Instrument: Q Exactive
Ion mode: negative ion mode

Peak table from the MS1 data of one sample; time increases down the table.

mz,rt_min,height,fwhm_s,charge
176.029,3.55,4.2e4,30,-
393.049,3.57,4.4e5,29,-
375.039,3.57,6.6e4,18,-
293.069,3.57,5.4e4,29,-
133.015,3.57,3.8e5,63,-
206.031,3.60,7.7e4,49,-
129.015,3.62,4.8e4,13,-
185.010,3.65,5.7e4,29,-
145.034,3.65,4.2e4,25,-
130.015,3.65,4.1e4,29,-
349.059,3.67,3.3e5,33,-
334.084,3.67,7.7e4,2,-
348.030,3.67,4.3e4,47,-
975.216,3.67,6.2e4,34,-
153.031,3.67,4.3e4,41,-
155.072,3.70,5.8e4,31,-
199.025,3.70,5.1e4,42,-
742.543,3.72,6.9e4,31,-
871.598,3.72,6.2e4,18,-
164.029,3.72,5.2e4,27,-
351.058,3.75,9.1e4,30,-
491.084,3.75,8.5e4,34,-
683.115,3.75,4.8e4,30,-
869.582,3.75,4.6e4,27,-
843.566,3.75,3.8e4,19,-
722.518,3.77,6.5e4,37,-
819.564,3.77,4.3e4,12,-
459.058,3.79,1.3e5,32,-
129.031,3.80,2.0e5,46,-
153.067,3.80,1.1e5,57,-
255.063,3.80,5.4e4,35,-
458.061,3.80,3.9e4,25,-
160.026,3.80,3.8e4,39,-
115.040,3.82,1.3e5,46,-
123.057,3.82,1.3e5,67,-
751.150,3.82,7.5e4,21,-
261.026,3.82,6.2e4,19,-
944.193,3.82,5.1e4,27,-
210.983,3.82,4.2e4,33,-
838.166,3.82,4.0e4,24,-
135.045,3.82,4.0e4,13,-
447.058,3.82,3.9e4,24,-
453.095,3.84,1.6e5,44,-
469.130,3.84,7.3e4,14,-
245.031,3.85,2.6e5,25,1
347.027,3.85,2.6e5,57,-
469.137,3.85,1.1e5,46,-
573.077,3.85,1.1e5,36,-
294.994,3.85,9.2e4,44,-
163.015,3.85,8.4e4,19,-
507.118,3.85,8.3e4,38,-
145.010,3.85,7.3e4,6,-
155.083,3.85,6.6e4,27,-
261.062,3.85,5.4e4,27,-
836.166,3.85,5.0e4,30,-
351.075,3.85,4.4e4,12,-
745.562,3.85,4.3e4,21,-
162.041,3.85,4.2e4,13,-
943.191,3.87,1.2e5,36,-
962.204,3.87,1.1e5,31,-
977.173,3.87,6.4e4,31,-
225.052,3.87,6.3e4,14,-
224.044,3.87,6.0e4,12,-
220.179,3.87,5.8e4,6,-
793.550,3.87,5.6e4,22,-
126.020,3.87,4.6e4,10,-
309.047,3.87,4.6e4,21,-
337.042,3.87,4.4e4,39,-
868.190,3.87,3.9e4,15,-
468.832,3.87,3.8e4,21,-
837.163,3.90,1.1e5,31,-
74.991,3.90,7.9e4,4,-
901.177,3.90,7.5e4,28,-
260.018,3.90,3.9e4,6,-
748.535,3.90,3.9e4,28,-
156.031,3.92,6.6e4,59,-
555.066,3.92,5.7e4,27,-
955.248,3.92,4.8e4,13,-
406.054,3.92,3.9e4,30,-
748.149,3.95,4.1e5,22,-
960.204,3.95,1.6e5,33,-
195.042,3.95,1.1e5,24,-
956.246,3.95,9.0e4,30,-
942.194,3.95,6.5e4,31,-
103.007,3.95,4.5e4,6,-
785.216,3.95,4.0e4,10,-
855.173,3.97,5.3e5,31,1
134.061,3.97,1.4e5,28,-
289.102,3.97,7.6e4,18,-
495.097,3.97,7.0e4,33,-
334.047,3.97,5.7e4,19,-
260.034,3.97,5.3e4,16,-
996.272,3.97,4.8e4,24,-
871.146,3.97,4.7e4,13,-
129.015,3.97,4.3e4,10,-
572.080,3.99,4.8e4,34,-
154.999,4.00,3.1e5,116,-
141.067,4.00,3.0e5,22,-
961.201,4.00,3.0e5,37,-
219.015,4.00,2.8e5,34,-
467.121,4.00,2.7e5,52,-
142.999,4.00,2.7e5,31,-
854.176,4.00,2.4e5,27,-
997.271,4.00,1.0e5,30,1
891.243,4.00,9.6e4,28,-
103.000,4.00,6.9e4,18,-
233.031,4.00,6.7e4,15,-
890.245,4.00,6.6e4,13,-
103.031,4.00,5.5e4,16,-
83.025,4.00,4.9e4,40,-
263.058,4.00,4.8e4,45,-
238.109,4.00,4.2e4,4,-
188.021,4.00,4.0e4,6,-
764.570,4.00,3.8e4,30,-
177.041,4.02,2.1e5,33,-
477.101,4.02,7.7e4,15,-
103.007,4.02,6.8e4,9,-
747.149,4.02,5.8e4,16,-
224.057,4.02,5.3e4,12,-
695.115,4.02,4.4e4,28,-
213.187,4.02,3.9e4,12,-
505.101,4.05,2.7e5,31,1
278.024,4.05,1.4e5,24,-
105.008,4.05,9.0e4,27,-
114.936,4.05,5.8e4,21,-
153.991,4.05,5.4e4,31,-
608.099,4.05,3.8e4,24,-
472.109,4.06,1.2e5,41,1
504.105,4.06,5.7e4,48,-
363.099,4.06,4.9e4,39,-
363.051,4.06,4.2e4,42,-
713.125,4.07,2.1e5,24,-
712.128,4.07,5.1e4,18,-
91.029,4.07,4.5e4,6,-
469.067,4.09,9.0e4,48,-
77.013,4.09,1.6e5,33,-
192.049,4.09,1.4e5,64,-
607.095,4.09,1.2e5,32,-
157.015,4.09,8.8e4,33,-
145.010,4.09,6.7e4,12,-
132.930,4.09,5.5e4,9,-
606.099,4.09,4.9e4,21,-
469.074,4.11,8.0e4,40,-
307.049,4.11,4.0e4,21,-
76.012,4.12,4.3e5,33,-
655.138,4.12,6.5e4,23,-
89.047,4.12,6.1e4,9,-
134.048,4.12,5.7e4,15,-
494.101,4.12,3.8e4,18,-
215.068,4.14,2.3e5,22,-
221.118,4.14,4.3e4,6,-
215.057,4.14,4.3e4,10,-
915.192,4.14,3.8e4,9,-
74.992,4.17,1.0e5,19,-
146.025,4.17,7.8e4,9,-
117.024,4.17,6.8e4,7,-
468.092,4.17,6.0e4,22,-
698.133,4.17,4.8e4,16,-
218.104,4.19,3.6e5,52,-
418.081,4.19,6.1e4,55,-
575.070,4.19,5.7e4,25,-
366.083,4.19,5.0e4,22,-
102.976,4.19,4.5e4,18,-
404.053,4.21,5.3e4,43,-
74.001,4.22,1.6e5,39,-
117.015,4.22,1.4e5,13,-
117.015,4.22,1.2e5,12,-
89.022,4.22,8.7e4,9,-
334.084,4.22,6.3e4,25,-
409.028,4.22,5.9e4,19,-
147.019,4.22,5.1e4,6,-
393.085,4.24,8.1e4,46,-
374.042,4.24,7.3e4,37,-
699.130,4.24,6.5e4,26,-
253.020,4.24,9.8e4,26,-
169.015,4.24,7.5e4,104,-
837.125,4.24,4.7e4,19,-
819.563,4.24,4.7e4,6,-
115.071,4.27,1.0e5,18,-
151.004,4.27,9.0e4,19,-
227.020,4.27,8.9e4,18,-
154.088,4.27,8.0e4,34,-
466.089,4.27,8.0e4,28,-
117.052,4.27,7.7e4,16,-
473.075,4.27,7.4e4,18,-
419.029,4.29,2.0e5,25,1
312.042,4.29,1.0e5,26,-
681.098,4.29,7.5e4,28,-
378.058,4.29,7.0e4,18,-
516.069,4.29,4.3e4,27,-
313.038,4.29,3.9e5,32,-
375.039,4.29,2.9e5,28,1
467.086,4.29,2.6e5,33,-
335.080,4.29,2.5e5,31,-
435.060,4.29,2.3e5,59,-
419.065,4.29,1.9e5,57,-
517.065,4.29,1.7e5,18,-
388.021,4.29,1.4e5,35,-
795.149,4.29,9.5e4,36,-
487.054,4.29,8.9e4,43,-
